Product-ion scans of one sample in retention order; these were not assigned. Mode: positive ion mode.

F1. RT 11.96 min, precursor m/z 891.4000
"m/z (Th)","Height"
"156.1019","10"
"241.1914","26"
"326.2436","43"
"408.0916","100"
"553.2766","20"
"554.2043","8"
"571.2867","10"
"580.1751","49"
"581.1813","9"
"665.2556","10"
"680.3761","12"
"693.2619","13"
"698.3901","9"
"732.3056","33"
"733.3018","11"
"734.3245","45"
"735.3204","18"
"760.3110","11"
"778.3098","53"
"779.3176","21"
"863.4075","9"
"891.3929","13"

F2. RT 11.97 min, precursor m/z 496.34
"m/z (Th)","Height"
"86.0970","3"
"104.1073","100"
"105.1107","5"
"184.0732","15"
"325.2732","59"

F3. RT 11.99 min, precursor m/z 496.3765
"m/z (Th)","Height"
"60.0815","2"
"86.0969","4"
"104.1073","100"
"105.1106","5"
"124.9996","2"
"184.0732","19"
"325.2731","43"
"496.3761","15"

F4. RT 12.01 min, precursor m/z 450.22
"m/z (Th)","Height"
"70.0313","2"
"73.0290","6"
"80.9484","6"
"92.1065","16"
"92.9581","2"
"100.9319","3"
"177.2145","3"
"450.2171","100"

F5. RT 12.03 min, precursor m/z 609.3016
"m/z (Th)","Height"
"80.9483","6"
"120.0463","3"
"187.0998","4"
"203.0524","5"
"265.0074","9"
"283.0184","100"
"327.2878","31"
"328.2923","7"
"366.8815","4"
"367.3289","4"
"429.2366","37"
"430.2403","5"
"440.7981","4"
"609.2988","30"

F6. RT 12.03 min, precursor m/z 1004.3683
"m/z (Th)","Height"
"70.9280","3"
"92.0990","10"
"118.9863","3"
"533.7179","4"
"788.6569","4"
"938.0734","4"
"1002.3813","6"
"1004.3643","100"

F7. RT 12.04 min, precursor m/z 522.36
"m/z (Th)","Height"
"92.1058","3"
"104.1073","36"
"184.0732","100"
"185.0759","4"
"504.3454","6"
"522.3538","10"

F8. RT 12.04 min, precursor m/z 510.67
"m/z (Th)","Height"
"86.0971","4"
"104.1073","42"
"105.1108","2"
"184.0731","100"
"185.0770","5"
"339.2875","4"
"439.1393","3"
"440.1390","3"
"481.6742","7"
"482.1749","5"
"482.6742","10"
"483.1770","7"
"483.6774","4"
"492.3433","6"
"495.6716","2"
"501.6632","2"
"510.6691","9"

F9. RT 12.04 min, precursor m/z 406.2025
"m/z (Th)","Height"
"73.0291","4"
"80.9482","4"
"94.0656","4"
"195.0914","4"
"212.1179","100"
"213.1209","14"
"313.1451","8"
"406.2023","26"

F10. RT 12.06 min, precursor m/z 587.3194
"m/z (Th)","Height"
"57.0706","2"
"71.0861","2"
"81.0705","3"
"83.0861","3"
"95.0859","4"
"97.1016","3"
"98.9847","3"
"109.1012","5"
"155.0101","17"
"173.0209","3"
"327.2888","100"
"328.2920","23"

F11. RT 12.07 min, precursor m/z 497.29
"m/z (Th)","Height"
"86.0969","3"
"95.0861","3"
"104.1073","100"
"105.1106","7"
"184.0730","16"
"325.2731","70"
"326.2764","16"

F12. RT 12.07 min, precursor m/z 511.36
"m/z (Th)","Height"
"86.0971","3"
"92.1065","2"
"104.1073","45"
"184.0731","100"
"185.0766","8"
"327.2908","5"
"339.2904","5"
"482.6762","4"
"492.3486","7"
"493.3468","3"
"511.3597","4"

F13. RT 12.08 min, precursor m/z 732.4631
"m/z (Th)","Height"
"75.9204","3"
"217.9967","3"
"343.1842","4"
"402.0886","3"
"523.5303","3"
"601.3677","100"
"602.3715","32"
"732.4664","13"

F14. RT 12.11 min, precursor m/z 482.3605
"m/z (Th)","Height"
"58.0660","4"
"69.0706","2"
"80.9485","3"
"89.0600","2"
"92.1001","4"
"95.0860","4"
"104.1073","100"
"105.1106","4"
"155.0101","2"
"184.0729","32"
"311.2575","54"
"476.2331","2"
"482.3600","21"

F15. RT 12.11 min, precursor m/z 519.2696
"m/z (Th)","Height"
"86.0970","5"
"89.0602","5"
"92.1066","11"
"104.1071","31"
"133.0857","3"
"168.0787","8"
"184.0732","5"
"195.0027","100"
"240.7344","2"
"325.2728","33"
"326.2761","5"
"459.2858","24"
"460.2895","10"
"519.2661","10"

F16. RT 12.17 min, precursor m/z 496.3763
"m/z (Th)","Height"
"86.0969","4"
"104.1073","100"
"105.1106","5"
"124.9999","2"
"184.0731","18"
"325.2731","41"
"496.3760","14"

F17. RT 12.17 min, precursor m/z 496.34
"m/z (Th)","Height"
"86.0970","4"
"104.1073","100"
"105.1105","5"
"184.0731","16"
"325.2731","58"

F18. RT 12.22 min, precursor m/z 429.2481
"m/z (Th)","Height"
"73.0291","4"
"181.0495","4"
"209.1172","17"
"237.1117","100"
"238.1147","15"
"265.1791","4"
"293.1741","23"
"294.1765","5"
"355.1742","9"
"356.1762","3"
"411.2367","20"
"412.2395","5"

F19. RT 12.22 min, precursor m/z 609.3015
"m/z (Th)","Height"
"80.9491","6"
"133.0865","8"
"203.0524","6"
"261.1762","5"
"265.0086","21"
"283.0178","100"
"283.2269","6"
"327.2877","47"
"328.2939","8"
"397.0963","5"
"429.2363","46"
"430.2403","9"
"609.3006","34"

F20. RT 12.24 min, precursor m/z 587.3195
"m/z (Th)","Height"
"71.0862","2"
"81.0703","2"
"83.0859","3"
"95.0861","4"
"97.1014","4"
"98.9847","4"
"109.1012","3"
"123.1169","2"
"155.0102","16"
"327.2888","100"
"328.2922","24"

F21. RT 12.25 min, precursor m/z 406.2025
"m/z (Th)","Height"
"73.0291","4"
"80.9485","4"
"195.0920","3"
"212.1180","100"
"213.1213","17"
"313.1440","9"
"406.2008","23"

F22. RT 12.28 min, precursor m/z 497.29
"m/z (Th)","Height"
"86.0968","4"
"104.1073","100"
"105.1107","7"
"184.0732","17"
"325.2732","67"
"326.2766","16"

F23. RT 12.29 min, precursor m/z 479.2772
"m/z (Th)","Height"
"58.0660","8"
"69.0708","6"
"80.9484","13"
"81.0708","7"
"95.0859","11"
"153.0039","8"
"155.0107","50"
"168.0782","27"
"184.0735","7"
"298.3108","13"
"308.0547","8"
"308.3295","29"
"325.2730","100"
"326.2764","26"
"462.3338","10"

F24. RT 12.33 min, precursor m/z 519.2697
"m/z (Th)","Height"
"80.9483","4"
"89.0601","4"
"104.1073","35"
"105.1109","2"
"133.0865","3"
"168.0783","11"
"184.0738","4"
"195.0027","100"
"196.0077","2"
"289.0388","2"
"325.2730","30"
"326.2779","8"
"351.3210","2"
"369.0187","2"
"457.3006","11"
"459.2851","27"
"460.2878","6"
"461.3894","2"
"519.2726","9"

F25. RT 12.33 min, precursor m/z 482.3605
"m/z (Th)","Height"
"58.0658","3"
"69.0706","3"
"80.9483","5"
"81.0706","3"
"83.0862","3"
"86.0967","3"
"89.0602","4"
"94.8876","2"
"104.1074","100"
"105.1109","4"
"108.0891","2"
"121.1012","3"
"155.0099","2"
"182.1448","2"
"184.0732","36"
"264.8062","2"
"311.2574","73"
"482.3618","24"

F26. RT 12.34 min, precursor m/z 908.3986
"m/z (Th)","Height"
"148.0607","10"
"153.1017","10"
"201.1057","14"
"205.0814","10"
"229.1023","8"
"344.1269","43"
"345.1301","9"
"445.1706","10"
"486.1991","9"
"614.2542","13"
"631.2408","22"
"632.2451","11"
"649.2473","100"
"650.2540","27"
"742.3174","38"
"743.3098","27"
"760.3253","13"
"784.5782","8"
"796.3156","29"
"889.3840","9"
"890.3736","12"
"908.3994","24"

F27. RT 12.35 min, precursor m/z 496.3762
"m/z (Th)","Height"
"86.0969","4"
"95.0860","2"
"104.1073","100"
"105.1105","5"
"184.0731","17"
"325.2731","41"
"496.3760","15"

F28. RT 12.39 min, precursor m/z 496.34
"m/z (Th)","Height"
"86.0970","3"
"104.1073","100"
"105.1105","5"
"184.0733","16"
"325.2731","58"

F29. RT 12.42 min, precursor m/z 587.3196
"m/z (Th)","Height"
"57.0707","2"
"71.0863","3"
"81.0705","3"
"83.0861","3"
"85.1018","2"
"95.0860","4"
"97.1017","3"
"98.9849","4"
"109.1015","3"
"123.1168","2"
"155.0102","21"
"261.0362","2"
"327.2889","100"
"328.2922","21"

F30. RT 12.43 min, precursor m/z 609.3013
"m/z (Th)","Height"
"83.8988","4"
"86.0970","7"
"133.0870","6"
"174.0572","5"
"182.1542","5"
"203.0536","8"
"265.0093","24"
"280.1298","7"
"283.0184","100"
"283.2250","5"
"318.7854","5"
"327.2899","44"
"328.2877","6"
"429.1881","6"
"429.2348","44"
"447.2481","7"
"609.3005","23"

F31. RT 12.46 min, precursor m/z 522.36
"m/z (Th)","Height"
"86.0968","4"
"104.1073","34"
"184.0731","100"
"185.0768","6"
"504.3433","7"

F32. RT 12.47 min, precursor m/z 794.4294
"m/z (Th)","Height"
"98.9846","10"
"109.0287","9"
"118.8897","6"
"141.0124","5"
"173.0209","43"
"261.0359","65"
"280.9976","6"
"335.0741","100"
"355.3205","8"
"383.3955","6"
"425.3248","10"
"465.8795","6"
"555.2880","6"
"710.1357","6"

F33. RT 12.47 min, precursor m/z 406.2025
"m/z (Th)","Height"
"80.9483","4"
"195.0917","3"
"212.1180","100"
"213.1213","12"
"313.1443","9"
"406.2018","22"

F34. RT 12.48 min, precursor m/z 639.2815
"m/z (Th)","Height"
"55.9675","5"
"80.9484","6"
"184.0731","100"
"298.9815","10"
"312.2609","25"
"313.2711","37"
"498.2573","5"
"512.0370","6"
"552.8405","6"
"639.2815","8"

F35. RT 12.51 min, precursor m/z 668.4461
"m/z (Th)","Height"
"59.0500","3"
"92.1067","22"
"95.0498","3"
"127.0325","8"
"165.1931","4"
"185.0977","41"
"186.1061","31"
"310.0423","4"
"444.8896","4"
"624.4543","100"
"625.4576","44"

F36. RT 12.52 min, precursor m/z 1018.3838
"m/z (Th)","Height"
"412.3019","4"
"438.4127","4"
"636.6116","5"
"1018.3792","100"

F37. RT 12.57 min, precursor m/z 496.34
"m/z (Th)","Height"
"86.0969","3"
"104.1073","100"
"105.1106","4"
"124.9998","2"
"184.0731","15"
"325.2731","54"

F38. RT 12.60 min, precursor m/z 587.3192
"m/z (Th)","Height"
"57.0708","3"
"71.0866","3"
"81.0707","3"
"83.0863","4"
"92.1062","2"
"95.0861","4"
"97.1020","4"
"98.9847","3"
"109.1017","2"
"155.0103","21"
"327.2888","100"
"328.2920","23"

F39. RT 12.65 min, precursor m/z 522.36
"m/z (Th)","Height"
"86.0971","3"
"92.1000","4"
"104.1074","42"
"184.0732","100"
"185.0767","5"
"504.3455","7"
"505.3484","2"

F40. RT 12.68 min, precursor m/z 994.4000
"m/z (Th)","Height"
"225.1023","13"
"270.1230","27"
"385.1862","16"
"403.1957","19"
"557.2545","14"
"575.2616","50"
"576.2650","26"
"603.2540","44"
"604.2606","14"
"655.1853","33"
"665.1732","22"
"683.1796","100"
"684.1825","41"
"697.1981","15"
"717.3345","84"
"718.3315","31"
"731.3439","12"
"797.2609","79"
"798.2639","43"
"811.2747","12"
"914.4794","19"
"994.4020","14"

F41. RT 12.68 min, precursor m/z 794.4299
"m/z (Th)","Height"
"98.9844","11"
"109.0290","6"
"163.0612","4"
"173.0208","50"
"198.9745","7"
"261.0360","54"
"269.2712","4"
"273.2996","5"
"278.2742","6"
"306.9533","5"
"335.0729","100"
"355.3222","9"
"425.3271","10"
"443.3375","6"
"568.2795","5"
"788.9665","5"

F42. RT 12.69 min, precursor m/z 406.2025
"m/z (Th)","Height"
"73.0290","4"
"119.0605","3"
"195.0914","4"
"212.1179","100"
"213.1213","13"
"313.1459","7"
"406.2021","25"

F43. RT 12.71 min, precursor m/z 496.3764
"m/z (Th)","Height"
"86.0969","4"
"104.1073","100"
"105.1106","5"
"124.9998","2"
"184.0732","17"
"325.2732","39"
"496.3761","14"

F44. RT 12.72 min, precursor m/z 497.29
"m/z (Th)","Height"
"86.0970","3"
"104.1073","100"
"105.1106","6"
"184.0732","15"
"325.2731","63"
"326.2764","15"

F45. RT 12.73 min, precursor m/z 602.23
"m/z (Th)","Height"
"86.0970","7"
"95.0860","3"
"97.1016","2"
"98.9844","3"
"109.1014","3"
"155.0105","3"
"173.0708","5"
"182.1538","14"
"210.1493","2"
"280.1304","21"
"281.1335","2"
"285.2780","3"
"308.1249","12"
"341.3046","100"
"342.3079","31"
"343.3113","4"
"385.1862","3"
"403.1983","3"
"407.1964","2"
"411.3105","2"
"557.2518","2"
"575.2601","5"

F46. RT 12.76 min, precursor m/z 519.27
"m/z (Th)","Height"
"80.9485","3"
"86.0971","3"
"89.0604","3"
"104.1074","25"
"133.0857","3"
"146.9816","2"
"168.0786","10"
"176.9923","3"
"184.0736","3"
"195.0028","100"
"325.2732","23"
"326.2764","3"
"433.2347","2"
"459.2849","27"
"460.2873","8"

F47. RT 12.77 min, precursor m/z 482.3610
"m/z (Th)","Height"
"58.0659","4"
"80.9482","4"
"83.0860","2"
"86.0967","4"
"89.0600","3"
"95.0860","4"
"97.1011","3"
"104.1073","100"
"107.9666","3"
"121.1013","3"
"135.1175","3"
"155.0105","3"
"184.0733","30"
"188.9926","2"
"219.2094","4"
"237.2211","3"
"311.2574","98"
"318.8846","2"
"327.2897","4"
"395.7876","2"
"401.2492","2"
"482.3605","20"

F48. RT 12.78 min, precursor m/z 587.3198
"m/z (Th)","Height"
"71.0862","2"
"81.0702","3"
"83.0858","4"
"95.0860","4"
"97.1015","4"
"98.9844","4"
"109.1014","3"
"123.1169","2"
"155.0102","20"
"173.0208","2"
"327.2888","100"
"328.2924","24"

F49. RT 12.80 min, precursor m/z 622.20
"m/z (Th)","Height"
"265.0086","3"
"283.0184","100"
"341.3038","36"
"532.2480","5"
"532.7531","2"
"544.2159","2"
"544.7213","2"
"545.2168","6"
"567.2437","2"
"567.7433","2"
"572.2144","5"
"572.7136","8"
"573.2108","23"
"573.7164","9"
"574.2135","4"

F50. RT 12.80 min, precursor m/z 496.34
"m/z (Th)","Height"
"86.0968","3"
"104.1073","100"
"105.1106","5"
"184.0731","15"
"325.2730","56"

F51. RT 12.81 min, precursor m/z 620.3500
"m/z (Th)","Height"
"89.0601","12"
"133.0856","31"
"177.1109","9"
"181.8429","6"
"283.0185","28"
"339.2898","7"
"341.3048","49"
"342.3083","100"
"342.3704","6"
"343.3108","23"
"349.0040","8"
"435.2341","6"
"544.2154","12"
"557.8032","7"
"572.2141","54"
"572.7137","30"
"573.2085","10"

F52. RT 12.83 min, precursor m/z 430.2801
"m/z (Th)","Height"
"83.0498","2"
"85.0289","36"
"133.0648","5"
"137.0811","2"
"175.1117","2"
"203.1064","3"
"219.0860","23"
"220.0892","2"
"221.1169","100"
"222.1202","14"
"277.1793","19"
"278.1833","4"
"395.2421","80"
"396.2458","22"

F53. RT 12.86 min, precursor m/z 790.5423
"m/z (Th)","Height"
"96.0447","26"
"125.0974","6"
"126.0548","100"
"248.8798","6"
"406.4036","26"
"408.3828","30"
"415.3559","33"
"416.3594","10"
"424.4190","8"
"432.3831","34"
"433.3724","11"
"450.3953","12"
"467.4199","39"
"468.4139","12"
"533.4322","8"
"545.4308","10"
"551.4379","10"
"557.1646","6"
"563.4425","12"
"593.4471","12"
"611.4582","44"
"612.4696","12"

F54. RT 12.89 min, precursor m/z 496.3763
"m/z (Th)","Height"
"86.0969","4"
"95.0860","2"
"104.1073","100"
"105.1105","5"
"125.0000","2"
"184.0731","16"
"325.2730","38"
"496.3758","16"

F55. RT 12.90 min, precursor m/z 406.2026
"m/z (Th)","Height"
"73.0290","4"
"80.9482","2"
"92.1070","2"
"195.0914","4"
"212.1178","100"
"213.1212","16"
"313.1443","9"
"406.2017","23"

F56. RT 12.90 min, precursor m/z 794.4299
"m/z (Th)","Height"
"67.0072","4"
"92.0992","11"
"98.9846","29"
"127.0385","6"
"173.0202","51"
"198.9735","8"
"261.0368","49"
"284.1256","6"
"321.1585","5"
"335.0723","100"
"355.3185","10"
"425.3269","7"
"443.5070","5"
"587.6688","5"
"604.5313","10"

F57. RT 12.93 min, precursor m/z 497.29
"m/z (Th)","Height"
"86.0970","3"
"104.1073","100"
"105.1105","6"
"155.0100","2"
"184.0731","14"
"325.2730","58"
"326.2764","14"

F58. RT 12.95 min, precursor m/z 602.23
"m/z (Th)","Height"
"86.0971","4"
"95.0863","4"
"97.1015","3"
"98.9845","3"
"109.1016","3"
"155.0104","3"
"173.0714","3"
"182.1539","10"
"280.1305","14"
"285.2787","2"
"308.1255","9"
"341.3047","100"
"342.3080","34"
"343.3113","5"
"411.3105","3"

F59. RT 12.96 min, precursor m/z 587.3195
"m/z (Th)","Height"
"57.0706","2"
"83.0860","3"
"95.0861","4"
"97.1018","2"
"98.9847","3"
"109.1015","3"
"123.1171","2"
"155.0103","22"
"173.0211","3"
"327.2889","100"
"328.2921","21"

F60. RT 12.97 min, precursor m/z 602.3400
"m/z (Th)","Height"
"86.0970","5"
"95.0860","3"
"98.9846","3"
"109.1015","3"
"123.1170","2"
"155.0102","4"
"173.0703","3"
"182.1537","9"
"280.1302","15"
"285.2782","3"
"308.1247","8"
"341.3043","100"
"342.3077","34"
"343.3090","3"
"411.3096","2"
"589.2748","3"

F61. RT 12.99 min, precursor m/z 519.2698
"m/z (Th)","Height"
"80.9482","2"
"86.0967","4"
"89.0602","4"
"92.1063","4"
"104.1073","30"
"117.9191","2"
"168.0784","9"
"176.9933","3"
"184.0734","3"
"195.0027","100"
"325.2726","29"
"326.2758","8"
"398.0052","2"
"459.2856","31"
"460.2880","13"
"466.5185","2"
"519.2658","4"

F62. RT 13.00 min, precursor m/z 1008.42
"m/z (Th)","Height"
"270.1226","18"
"399.2026","18"
"417.2123","19"
"571.2689","15"
"575.2639","15"
"589.2765","47"
"590.2855","22"
"617.2730","40"
"618.2745","14"
"651.1927","14"
"669.1988","35"
"679.1855","24"
"683.1795","28"
"697.1968","100"
"698.2018","35"
"717.3354","21"
"731.3503","72"
"732.3512","23"
"797.2595","26"
"811.2745","82"
"812.2770","29"
"928.4879","17"

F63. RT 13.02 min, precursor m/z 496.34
"m/z (Th)","Height"
"86.0969","3"
"104.1073","100"
"105.1106","5"
"184.0732","15"
"325.2732","53"

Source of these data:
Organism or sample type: Theonella swinhoei
Instrument: Q Exactive
Preparation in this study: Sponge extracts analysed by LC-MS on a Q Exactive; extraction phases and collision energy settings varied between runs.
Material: sponge tissue
Dataset: Theonella swinhoei (white chemotype)
Repository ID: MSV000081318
